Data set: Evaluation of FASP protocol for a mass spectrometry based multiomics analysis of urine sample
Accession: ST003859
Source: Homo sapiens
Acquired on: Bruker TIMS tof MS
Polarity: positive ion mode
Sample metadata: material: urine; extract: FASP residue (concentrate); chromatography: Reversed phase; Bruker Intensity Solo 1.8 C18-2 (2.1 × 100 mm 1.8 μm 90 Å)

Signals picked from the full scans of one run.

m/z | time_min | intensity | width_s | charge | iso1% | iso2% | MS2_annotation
431.916 | 0.07 | 1.9e4 | 3 | - | - | - |
1110.784 | 0.07 | 1.8e4 | 3 | 1 | 20 | - |
127.023 | 0.73 | 2.9e4 | 7 | - | - | - |
143.001 | 0.73 | 2.3e4 | 6 | 1 | 6 | - |
84.960 | 0.74 | 1.2e5 | 6 | - | - | - |
68.982 | 0.74 | 5.3e4 | 6 | - | - | - |
243.019 | 0.74 | 3.8e4 | 6 | - | - | - |
71.952 | 0.74 | 3.3e4 | 6 | - | - | - |
86.993 | 0.74 | 2.3e4 | 6 | 1 | 12 | 14 |
83.034 | 0.74 | 2.1e4 | 6 | - | - | - |
182.962 | 0.74 | 2.0e4 | 6 | - | - | - |
129.039 | 0.74 | 1.5e4 | 7 | - | - | - |
145.017 | 0.74 | 1.4e4 | 6 | 1 | 8 | - |
198.939 | 0.75 | 7.4e4 | 6 | 1 | 17 | 15 |
256.981 | 0.75 | 3.5e4 | 6 | 1 | 20 | 15 |
241.003 | 0.75 | 2.8e4 | 6 | 1 | 29 | 30 |
328.897 | 0.75 | 2.2e4 | 6 | 1 | 20 | 19 |
312.919 | 0.75 | 1.3e4 | 6 | 1 | 33 | 33 |
244.020 | 0.75 | 1.2e4 | 6 | - | - | - |
214.917 | 0.76 | 7.7e4 | 6 | 1 | 4 | 2 |
258.997 | 0.76 | 2.4e4 | 6 | 1 | 18 | 15 |
458.854 | 0.76 | 2.2e4 | 5 | 1 | 25 | 17 |
442.877 | 0.76 | 2.1e4 | 5 | 1 | 33 | 29 |
344.874 | 0.76 | 1.7e4 | 6 | 1 | 8 | 5 |
272.958 | 0.76 | 1.4e4 | 6 | - | - | - |
418.876 | 0.81 | 1.2e4 | 5 | 1 | 21 | 19 |
288.919 | 0.82 | 4.6e4 | 5 | 1 | 10 | 10 |
272.944 | 0.82 | 1.3e4 | 5 | 1 | 18 | 16 |
304.893 | 0.83 | 5.1e4 | 5 | 1 | 9 | 17 |
320.867 | 0.83 | 3.2e4 | 4 | 1 | 8 | 22 |
440.867 | 0.83 | 1.6e4 | 4 | 1 | 11 | 17 |
424.893 | 0.83 | 1.4e4 | 4 | 1 | 18 | 18 |
242.925 | 0.84 | 3.9e4 | 5 | 1 | 4 | 9 |
226.951 | 0.84 | 2.2e4 | 5 | - | - | - |
258.898 | 0.85 | 3.2e4 | 4 | 1 | 4 | 16 |
274.872 | 0.85 | 1.4e4 | 4 | - | - | - |
38.963 | 0.86 | 5.7e4 | 10 | - | - | - |
122.924 | 0.86 | 3.0e4 | 4 | - | - | - |
248.870 | 0.88 | 1.4e4 | 3 | - | - | - |
189.159 | 0.88 | 1.2e4 | 5 | 1 | 11 | - | C9H21N2O2+
114.892 | 0.91 | 3.1e4 | 11 | - | - | - |
80.948 | 0.91 | 1.2e4 | 14 | - | - | - |
112.895 | 0.92 | 7.0e4 | 11 | - | - | - |
96.921 | 0.93 | 1.4e4 | 13 | - | - | - |
219.026 | 1.08 | 1.3e4 | 7 | 1 | 11 | 12 |
152.021 | 1.11 | 5.7e4 | 6 | 1 | 5 | 8 |
162.112 | 1.13 | 1.5e4 | 7 | 1 | 9 | - | C7H16NO3+
249.106 | 1.15 | 6.8e4 | 6 | 1 | 9 | - |
265.080 | 1.15 | 5.4e4 | 6 | 1 | 10 | 8 |
136.048 | 1.15 | 3.5e4 | 8 | 1 | 6 | - |
114.066 | 1.17 | 8.0e4 | 8 | 1 | 5 | - | C4H8N3O+
44.049 | 1.18 | 1.9e4 | 7 | - | - | - |
227.124 | 1.20 | 3.4e4 | 7 | 1 | 10 | - |
138.054 | 1.20 | 1.2e4 | 13 | - | - | - | C7H8NO2+
203.150 | 1.26 | 5.8e4 | 8 | 1 | 12 | 1 | C8H19N4O2+
229.129 | 1.27 | 2.8e4 | 6 | 1 | 12 | 2 | C9H17N4O3+
144.101 | 1.31 | 2.0e4 | 10 | 1 | 11 | - | C7H14NO2+
365.104 | 1.32 | 2.0e4 | 13 | - | - | - |
229.118 | 1.45 | 8.9e4 | 13 | 1 | 14 | 2 |
259.092 | 1.47 | 2.2e4 | 9 | - | - | - | C10H15N2O6+
70.065 | 1.48 | 2.3e4 | 16 | - | - | - |
274.091 | 1.49 | 1.4e4 | 28 | - | - | - |
212.102 | 1.50 | 4.6e4 | 10 | 1 | 11 | - |
675.243 | 1.50 | 1.4e4 | 23 | - | - | - | C25H43N2O19+
203.138 | 1.55 | 6.3e4 | 10 | - | - | - | C9H19N2O3+
160.133 | 1.56 | 1.4e4 | 9 | - | - | - | C8H18NO2+
231.170 | 1.58 | 1.7e4 | 9 | - | - | - |
86.096 | 1.66 | 1.8e4 | 9 | 1 | 6 | - | C5H12N+
84.081 | 1.69 | 2.2e4 | 11 | - | - | - | C5H10N+
217.154 | 1.71 | 1.7e5 | 10 | 1 | 13 | 2 |
217.129 | 1.76 | 1.4e5 | 9 | 1 | 11 | 5 |
85.028 | 1.77 | 5.5e4 | 7 | 1 | 4 | - | C4H5O2+
60.081 | 1.77 | 2.2e4 | 9 | 1 | 6 | - |
156.076 | 1.77 | 1.4e4 | 8 | 1 | 9 | - | C6H10N3O2+
269.123 | 1.78 | 1.1e5 | 9 | 1 | 18 | 2 | N-Acetyl-L-carnosine, C11H16N4O4 [M+H]+
278.122 | 1.78 | 2.0e4 | 11 | 1 | 13 | - | C11H20NO7+
204.122 | 1.79 | 1.6e5 | 9 | 1 | 12 | 2 | Acetylcarnitine, C9H18NO4 [M]+
191.044 | 1.87 | 1.6e4 | 13 | - | - | - |
209.055 | 1.91 | 6.0e4 | 10 | 1 | 13 | - | C9H9N2O4+
267.058 | 1.91 | 3.1e4 | 13 | 1 | 11 | - | C9H12N2NaO6+
155.045 | 1.91 | 1.4e4 | 14 | - | - | - | C6H7N2O3+
245.076 | 1.94 | 4.0e4 | 10 | - | - | - | C9H13N2O6+
142.086 | 1.94 | 1.5e4 | 21 | - | - | - | C7H12NO2+
344.144 | 1.95 | 2.1e4 | 8 | 1 | 17 | - |
261.144 | 1.95 | 1.8e4 | 8 | 1 | 17 | - | C11H21N2O5+
179.044 | 1.95 | 1.4e4 | 10 | 1 | 12 | - |
70.065 | 1.98 | 3.3e4 | 2 | - | - | - |
68.049 | 1.98 | 1.5e4 | 2 | - | - | - |
168.112 | 1.98 | 1.3e4 | 10 | 1 | 8 | - | C8H14N3O+
181.071 | 2.12 | 2.5e4 | 13 | - | - | - | C7H9N4O2+
188.102 | 2.12 | 1.7e4 | 12 | 1 | 11 | - | C7H14N3O3+
199.082 | 2.12 | 1.3e4 | 17 | 1 | 10 | - | C7H10N4O3 [M+H]+
154.097 | 2.13 | 1.3e4 | 4 | - | - | - |
286.139 | 2.14 | 6.9e4 | 4 | 1 | 14 | 2 |
230.124 | 2.14 | 1.4e4 | 4 | 1 | 14 | - |
229.154 | 2.15 | 7.3e5 | 6 | 1 | 15 | 2 | C11H21N2O3+
70.065 | 2.15 | 3.2e4 | 6 | 1 | 5 | - |
126.066 | 2.15 | 1.9e4 | 4 | 1 | 5 | - | C5H8N3O+
96.044 | 2.15 | 1.4e4 | 5 | 1 | 7 | - |
229.581 | 2.15 | 1.2e4 | 5 | - | - | - |
